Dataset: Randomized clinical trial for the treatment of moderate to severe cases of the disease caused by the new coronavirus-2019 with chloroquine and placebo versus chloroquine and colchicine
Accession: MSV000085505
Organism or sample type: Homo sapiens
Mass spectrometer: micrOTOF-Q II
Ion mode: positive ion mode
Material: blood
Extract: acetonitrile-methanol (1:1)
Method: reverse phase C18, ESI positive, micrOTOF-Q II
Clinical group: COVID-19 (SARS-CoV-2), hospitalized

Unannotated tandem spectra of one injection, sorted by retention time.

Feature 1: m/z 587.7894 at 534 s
# peak_mz|Intensity
105.073|84
136.068|82
279.081|64
295.127|86
322.994|80
325.180|76
325.249|66
344.815|68
347.212|95
354.041|78
375.162|999
376.175|138
377.149|175
382.087|80
383.892|62
393.167|80
415.149|68
415.264|91
450.814|66
484.953|64
542.249|70
547.298|78

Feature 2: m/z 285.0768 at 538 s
# peak_mz|Intensity
57.017|187
90.047|83
104.040|999
105.044|302
106.042|406
115.935|146
117.055|271
118.055|427
119.057|375
128.018|291
139.171|104
154.036|406
165.067|427
217.045|218
256.065|198
257.060|385
257.769|239
258.881|198
269.012|603

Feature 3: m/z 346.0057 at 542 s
# peak_mz|Intensity
97.071|478
99.088|361
102.994|340
105.094|606
112.092|999
113.105|276
262.953|691
264.968|138
267.220|202
287.012|521
288.093|584
302.029|861
303.022|542
303.971|149
305.879|372
306.045|712
306.889|521
311.178|149
328.202|223

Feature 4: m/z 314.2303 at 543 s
# peak_mz|Intensity
97.068|59
102.088|55
108.982|15
255.172|32
287.136|134
297.117|20
312.705|20
314.232|999

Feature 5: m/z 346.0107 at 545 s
# peak_mz|Intensity
97.075|436
98.065|409
99.086|481
111.086|236
112.098|908
113.995|272
116.049|490
118.982|318
258.017|363
262.963|327
274.101|209
283.199|281
284.022|227
287.827|363
302.018|999
305.998|309
311.187|300
312.204|436
326.295|454
326.946|318
328.210|318
343.891|463

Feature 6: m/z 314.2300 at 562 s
# peak_mz|Intensity
111.077|901
115.077|999
133.975|157
145.108|960
255.154|568
272.998|725
292.220|568
295.080|705
306.985|803

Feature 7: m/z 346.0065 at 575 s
# peak_mz|Intensity
97.094|159
111.126|166
112.097|364
222.923|186
258.023|217
258.206|132
262.953|77
268.019|46
277.219|190
281.192|105
283.159|186
288.103|170
297.142|124
302.022|999
303.932|85
323.064|105
328.059|132
328.199|81
329.187|77
344.221|58
346.011|174

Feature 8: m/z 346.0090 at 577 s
# peak_mz|Intensity
91.069|96
97.057|295
99.084|337
100.858|72
112.098|999
113.957|150
114.969|301
115.145|96
123.116|205
171.985|277
258.035|403
258.294|247
264.959|241
285.285|175
295.235|84
302.033|541
303.048|187
313.361|120
319.004|78
327.198|193
328.749|90
346.010|331

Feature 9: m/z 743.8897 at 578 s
# peak_mz|Intensity
98.093|45
116.095|85
120.077|80
158.123|66
558.360|139
590.388|999

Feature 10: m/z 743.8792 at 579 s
# peak_mz|Intensity
98.097|61
114.097|46
116.099|108
127.062|41
295.161|70
296.170|42
310.845|46
325.184|71
329.825|40
383.258|55
466.321|40
484.912|54
490.243|55
558.364|273
590.389|999
600.297|45
603.509|51
716.542|40

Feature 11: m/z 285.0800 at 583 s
# peak_mz|Intensity
90.037|303
91.051|928
91.940|131
103.050|383
104.044|696
106.062|585
117.052|777
118.061|545
119.061|626
125.015|999
127.037|383
134.070|373
172.054|535
223.087|282
255.062|343
257.091|262

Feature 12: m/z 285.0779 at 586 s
# peak_mz|Intensity
98.988|37
108.909|30
118.057|85
123.952|19
125.008|25
154.026|40
156.036|35
207.085|39
241.040|41
259.083|60
285.077|999

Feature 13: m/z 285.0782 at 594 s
# peak_mz|Intensity
87.882|376
91.047|317
104.043|447
105.045|905
117.057|329
118.067|482
119.080|482
119.876|106
124.011|599
125.089|106
133.967|482
138.022|212
139.010|635
154.040|999
168.039|764
254.040|388
257.080|247
258.179|529
260.315|164

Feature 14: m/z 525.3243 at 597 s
# peak_mz|Intensity
124.990|324
192.188|228
285.232|228
317.239|456
319.924|237
336.953|368
339.839|307
345.917|315
346.009|508
346.866|254
356.928|359
368.830|237
381.725|237
393.909|307
397.799|350
402.856|342
408.879|254
411.869|228
421.085|342
481.232|368
493.243|482
525.331|999

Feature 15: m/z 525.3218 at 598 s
# peak_mz|Intensity
104.978|135
124.997|362
309.884|135
346.130|164
370.842|135
386.913|174
398.000|159
406.962|116
408.149|125
414.845|198
421.130|179
428.006|174
432.870|208
446.492|193
446.873|188
479.923|121
483.858|125
493.227|121
499.887|130
502.945|164
523.293|125
525.323|999

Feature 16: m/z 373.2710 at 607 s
# peak_mz|Intensity
91.049|354
100.973|63
105.065|252
112.133|275
273.939|118
281.804|134
282.825|87
313.219|268
327.900|197
331.076|346
333.872|488
337.241|322
339.006|283
354.752|102
355.255|999
356.833|63
357.086|425
358.393|244
358.813|110
369.924|464
373.274|747

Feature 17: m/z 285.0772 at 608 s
# peak_mz|Intensity
91.051|22
97.067|61
104.042|53
105.032|33
105.963|13
109.875|10
113.960|51
114.039|47
117.048|41
118.066|66
125.010|35
126.966|14
139.006|30
143.057|54
256.069|40
257.092|66
258.090|46
285.075|999

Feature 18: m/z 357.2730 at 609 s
# peak_mz|Intensity
97.965|214
107.093|199
119.082|512
123.040|55
135.149|99
181.110|239
275.193|388
302.284|70
302.908|80
314.121|109
321.189|55
328.912|189
329.843|214
338.180|303
340.276|149
341.250|109
342.896|70
357.269|999

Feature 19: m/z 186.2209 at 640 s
# peak_mz|Intensity
96.008|78
114.089|204
116.997|252
130.153|213
145.917|427
146.014|378
186.218|999

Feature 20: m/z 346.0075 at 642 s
# peak_mz|Intensity
97.071|368
97.962|929
112.104|631
117.976|526
121.919|631
269.118|666
277.224|543
282.911|613
286.940|806
292.191|333
300.017|631
302.010|999
302.859|596
303.016|543
303.124|526
305.867|350
311.176|420
324.136|561
341.979|315
342.379|140
342.794|263

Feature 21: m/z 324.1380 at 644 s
# peak_mz|Intensity
91.049|269
92.053|75
110.093|999
111.102|184
112.111|62
125.106|44
127.119|191
324.135|952

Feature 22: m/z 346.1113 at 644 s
# peak_mz|Intensity
96.090|130
112.093|185
114.962|139
128.981|66
133.079|77
134.988|79
137.040|90
141.050|20
287.996|60
289.105|126
302.016|492
310.873|71
329.178|108
346.116|999

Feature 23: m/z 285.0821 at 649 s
# peak_mz|Intensity
91.048|413
100.016|521
114.008|521
116.057|282
117.056|989
118.066|489
119.071|337
125.003|999
127.000|391
139.012|608
147.067|478
165.064|98
172.111|424
175.825|109
199.040|359
229.881|402
241.040|272
255.885|239
257.089|880
259.068|793
259.250|228

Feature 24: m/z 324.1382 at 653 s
# peak_mz|Intensity
91.051|126
110.095|869
111.101|245
125.104|47
127.126|309
153.099|70
324.141|999

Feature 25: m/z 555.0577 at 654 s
# peak_mz|Intensity
107.073|70
112.016|190
125.003|278
126.015|92
139.032|124
276.031|93
277.013|258
292.018|67
293.042|294
307.031|67
324.056|999
325.054|222
328.043|64
337.805|79
349.028|79
368.047|278
369.041|99
396.048|365
398.036|96
424.840|123
489.953|87
514.031|75

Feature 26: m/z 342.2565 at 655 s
# peak_mz|Intensity
85.023|64
91.047|66
103.050|69
110.098|130
111.110|65
128.122|58
262.128|29
283.182|222
303.018|46
319.176|53
324.135|637
325.125|55
326.143|65
327.200|65
336.840|48
340.258|33
340.739|40
342.261|999

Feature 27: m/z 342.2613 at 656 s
# peak_mz|Intensity
64.992|39
90.962|19
99.077|41
107.080|72
115.981|35
119.955|48
127.119|73
252.015|49
257.802|18
259.035|56
270.142|48
283.184|315
286.165|46
298.009|21
308.108|48
324.026|19
324.139|353
325.165|35
326.138|56
327.267|28
340.227|87
342.262|999

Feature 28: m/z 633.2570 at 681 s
# peak_mz|Intensity
101.014|42
145.062|33
160.069|38
266.168|34
271.149|33
272.165|36
273.101|36
283.116|53
285.108|33
299.132|168
300.145|46
309.821|35
335.827|33
427.167|34
429.156|105
430.121|33
430.939|36
470.900|47
471.064|40
544.038|39
591.053|43
633.257|999

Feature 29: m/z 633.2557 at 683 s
# peak_mz|Intensity
120.086|34
253.111|38
256.123|31
271.150|85
272.138|36
299.141|332
300.154|57
309.252|32
317.107|31
324.010|38
393.178|32
394.829|42
424.229|35
429.185|47
441.171|34
470.931|35
498.034|39
508.309|36
569.222|32
572.873|57
599.024|32
633.248|999

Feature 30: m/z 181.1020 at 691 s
# peak_mz|Intensity
111.091|57
111.962|183
115.051|999
116.057|211
126.042|285
129.058|108
135.114|57
166.074|274

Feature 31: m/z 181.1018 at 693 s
# peak_mz|Intensity
97.965|282
113.964|322
164.054|354
165.067|999
166.065|242
168.049|137
173.882|113
179.088|266

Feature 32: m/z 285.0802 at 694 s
# peak_mz|Intensity
91.055|44
102.042|7
104.095|7
116.952|12
118.058|35
125.008|63
127.028|33
154.038|11
237.045|12
243.162|28
257.099|29
259.073|31
263.832|13
285.079|999

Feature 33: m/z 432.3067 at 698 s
# peak_mz|Intensity
133.095|353
157.110|269
223.909|200
248.894|269
255.986|254
284.161|200
295.114|361
335.156|169
357.357|108
361.310|77
370.895|223
382.235|100
387.860|269
388.013|61
397.139|238
414.293|999
414.863|131
432.310|192

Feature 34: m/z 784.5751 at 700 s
# peak_mz|Intensity
124.991|500
265.013|536
336.247|703
340.179|925
340.913|648
376.943|685
383.080|740
428.324|685
472.892|666
499.906|832
514.998|648
523.827|610
602.295|999
630.832|721
646.732|666
654.838|796
672.306|610
681.305|869
726.894|518
735.478|721
745.058|907
749.699|685

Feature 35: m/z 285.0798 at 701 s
# peak_mz|Intensity
91.044|129
94.005|16
94.103|20
104.141|16
116.043|37
117.052|77
118.062|52
123.000|47
126.017|57
138.904|32
143.055|37
257.089|38
258.080|62
259.083|13
285.079|999

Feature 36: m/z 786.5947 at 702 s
# peak_mz|Intensity
125.018|148
323.941|101
324.163|143
341.803|73
346.018|88
348.970|83
357.885|93
376.933|146
383.199|88
502.132|81
517.026|81
538.122|93
572.886|78
592.781|116
593.824|91
595.716|98
610.768|86
631.575|88
642.150|93
680.158|83
729.663|81
786.592|999

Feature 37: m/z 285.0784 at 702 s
# peak_mz|Intensity
90.046|27
104.048|54
105.043|53
114.008|37
117.062|34
118.059|116
119.070|44
154.034|22
154.145|6
165.065|8
209.101|22
255.071|20
257.086|34
259.097|46
285.077|999

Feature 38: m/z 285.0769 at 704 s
# peak_mz|Intensity
88.089|15
98.999|34
104.045|57
116.065|27
117.066|26
118.060|16
126.022|36
135.042|40
141.006|30
144.063|22
181.008|18
192.077|25
218.194|34
241.049|23
257.067|66
259.071|66
263.332|6
285.075|999

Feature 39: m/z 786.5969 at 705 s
# peak_mz|Intensity
184.080|102
348.972|130
365.265|144
378.913|177
404.787|158
454.900|153
476.897|130
477.020|177
485.706|195
519.113|116
593.068|177
638.651|149
647.676|228
649.748|112
654.085|125
655.891|293
658.104|112
669.161|186
673.828|144
703.806|125
769.864|190
786.597|999

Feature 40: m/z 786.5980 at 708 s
# peak_mz|Intensity
98.982|147
184.110|92
325.104|144
383.322|140
394.830|127
396.032|164
400.975|123
444.257|96
480.750|144
481.224|140
492.179|96
541.440|133
555.042|120
567.784|130
581.372|120
597.928|103
604.748|130
646.951|106
675.291|106
694.194|130
706.200|89
786.603|999

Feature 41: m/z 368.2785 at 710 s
# peak_mz|Intensity
92.051|97
103.034|44
109.096|70
264.970|80
274.175|78
280.009|61
296.087|40
306.279|63
314.334|15
318.868|72
325.006|161
341.882|61
347.820|70
351.391|21
353.391|53
366.261|55
368.280|999

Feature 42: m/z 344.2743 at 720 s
# peak_mz|Intensity
70.055|28
97.068|68
105.030|62
111.085|68
112.092|121
113.098|18
136.137|65
214.022|44
258.025|47
262.963|59
283.939|15
285.201|287
286.209|50
302.021|97
303.031|72
303.162|49
312.997|43
315.102|87
327.200|80
342.077|25
342.330|38
344.278|999

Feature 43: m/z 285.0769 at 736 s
# peak_mz|Intensity
62.914|8
95.075|8
98.997|24
111.999|39
117.054|71
119.068|44
125.014|30
125.998|27
127.005|36
138.933|9
144.066|35
185.002|26
205.944|26
239.031|18
241.062|36
256.924|5
258.240|13
259.068|24
268.250|24
285.076|999

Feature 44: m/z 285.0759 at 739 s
# peak_mz|Intensity
98.994|38
107.904|38
115.042|39
117.961|36
118.061|48
119.094|58
125.019|40
126.015|35
141.019|48
143.065|26
144.146|12
168.146|19
204.080|52
256.979|10
257.088|53
269.040|8
279.739|17
285.077|999

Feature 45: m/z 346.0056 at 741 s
# peak_mz|Intensity
97.066|614
98.977|467
111.106|440
112.104|412
115.971|513
118.948|73
249.947|147
258.020|376
262.972|412
301.736|147
302.019|999
303.026|266
303.738|101
307.872|348
309.971|284
310.219|119
327.206|467
328.205|449

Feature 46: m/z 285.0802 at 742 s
# peak_mz|Intensity
55.965|231
91.055|538
104.046|377
117.049|254
118.057|454
119.069|277
125.012|354
149.970|369
150.099|177
154.043|246
205.876|100
221.106|231
228.914|254
255.056|492
257.092|999
268.179|323
270.052|369
283.168|123
283.255|323

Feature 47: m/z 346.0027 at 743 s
# peak_mz|Intensity
95.055|612
97.073|999
98.083|322
99.941|398
111.083|859
119.086|419
121.088|129
121.855|97
175.002|387
185.989|290
277.196|451
302.006|516
303.069|376
307.973|311
312.170|376
314.773|64
322.928|226
344.276|86

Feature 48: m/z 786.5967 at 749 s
# peak_mz|Intensity
87.084|76
98.038|106
119.041|70
124.997|146
278.080|92
290.980|72
311.104|66
373.828|70
412.226|72
434.943|88
463.166|70
505.924|68
540.258|76
540.802|74
555.099|114
593.352|82
609.326|86
696.849|80
727.293|84
734.823|72
746.961|68
786.600|999

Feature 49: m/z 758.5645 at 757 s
# peak_mz|Intensity
104.100|320
120.077|408
129.098|200
184.069|258
276.097|126
299.058|133
329.182|126
366.978|150
369.179|163
370.836|126
388.780|153
403.230|143
463.203|211
565.258|139
565.895|180
572.284|146
577.762|143
602.814|136
678.808|170
702.798|136
754.578|146
758.558|999

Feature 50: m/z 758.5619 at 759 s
# peak_mz|Intensity
110.072|73
119.088|94
129.107|104
163.085|85
280.144|78
295.823|83
312.125|83
331.923|83
334.140|87
335.207|80
359.864|92
410.159|90
429.243|75
460.415|90
528.317|111
600.935|78
602.293|78
725.836|76
732.737|92
736.769|76
756.536|219
758.553|999

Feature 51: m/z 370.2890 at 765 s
# peak_mz|Intensity
105.058|32
109.099|37
135.112|36
257.895|27
259.227|12
266.002|48
311.210|161
312.205|38
312.389|21
313.145|10
315.369|12
321.041|11
368.280|28
370.290|999

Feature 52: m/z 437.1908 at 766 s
# peak_mz|Intensity
302.954|80
318.909|137
341.351|91
342.931|35
343.020|30
365.275|69
387.887|50
401.226|28
402.126|35
417.216|78
418.358|67
419.099|106
421.088|72
434.762|24
437.196|999

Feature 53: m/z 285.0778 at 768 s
# peak_mz|Intensity
91.045|24
104.056|17
104.921|17
113.032|27
116.049|28
118.074|31
119.072|55
125.011|52
126.999|25
133.966|19
153.028|32
224.887|20
244.999|24
245.145|8
257.100|20
260.176|13
285.080|999

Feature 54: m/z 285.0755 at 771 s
# peak_mz|Intensity
99.000|29
117.058|53
140.019|17
143.089|22
144.061|27
154.027|10
221.103|13
257.891|10
269.036|16
285.077|999

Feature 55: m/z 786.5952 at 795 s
# peak_mz|Intensity
110.071|21
124.999|33
184.068|30
301.243|28
306.859|19
313.820|18
354.171|34
382.169|27
399.239|22
435.950|29
518.354|33
537.496|30
563.071|24
569.758|27
603.537|29
610.051|23
613.019|28
632.763|26
636.093|20
652.744|20
700.794|20
786.588|999

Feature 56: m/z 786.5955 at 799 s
# peak_mz|Intensity
98.977|22
104.108|40
110.066|31
124.992|58
125.922|21
184.077|30
185.076|24
287.931|21
291.026|24
295.140|20
313.964|28
341.310|28
410.916|24
446.941|20
599.729|34
607.294|21
631.050|24
646.163|20
686.657|23
700.733|24
771.713|20
786.588|999

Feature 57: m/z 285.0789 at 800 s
# peak_mz|Intensity
91.045|23
98.999|30
105.026|16
112.008|40
113.007|32
116.013|15
117.968|30
122.998|19
125.024|31
127.009|41
143.058|11
146.106|23
149.006|45
167.007|44
257.081|40
258.090|39
259.081|49
285.079|999

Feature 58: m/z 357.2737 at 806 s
# peak_mz|Intensity
93.066|135
95.083|174
95.973|166
105.065|112
107.082|204
120.073|166
133.093|31
147.117|162
243.298|31
252.799|46
269.158|62
280.216|174
301.215|143
311.267|104
312.709|58
316.869|150
321.260|96
340.222|127
342.004|185
349.289|54
355.263|112
357.270|999

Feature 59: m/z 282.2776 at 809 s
# peak_mz|Intensity
122.133|193
141.998|225
151.089|354
204.072|193
264.972|354
266.199|999

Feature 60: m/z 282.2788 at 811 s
# peak_mz|Intensity
119.077|636
128.947|999
140.024|726
255.061|618

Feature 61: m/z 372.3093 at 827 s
# peak_mz|Intensity
146.102|92
163.963|38
214.829|36
284.294|22
285.178|107
290.987|87
292.231|132
312.987|51
313.232|112
314.235|89
314.990|78
318.189|27
326.274|98
329.761|34
331.968|54
347.885|92
355.878|56
356.304|29
370.281|38
372.311|999

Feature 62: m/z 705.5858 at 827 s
# peak_mz|Intensity
91.043|116
104.102|116
105.027|147
124.992|113
297.000|97
341.861|119
346.018|125
349.931|97
354.031|94
387.978|94
446.992|130
471.161|125
533.855|133
551.284|102
608.233|191
636.671|97
641.802|105
647.028|155
658.847|94
661.767|111
703.575|102
705.588|999

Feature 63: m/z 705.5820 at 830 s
# peak_mz|Intensity
109.935|248
184.078|323
277.017|266
297.939|323
399.305|231
404.959|208
411.982|243
417.804|254
426.881|231
451.865|202
503.078|243
503.998|260
551.296|214
553.867|260
591.009|202
647.041|277
659.032|208
685.548|208
688.008|202
702.477|266
703.664|254
705.590|999
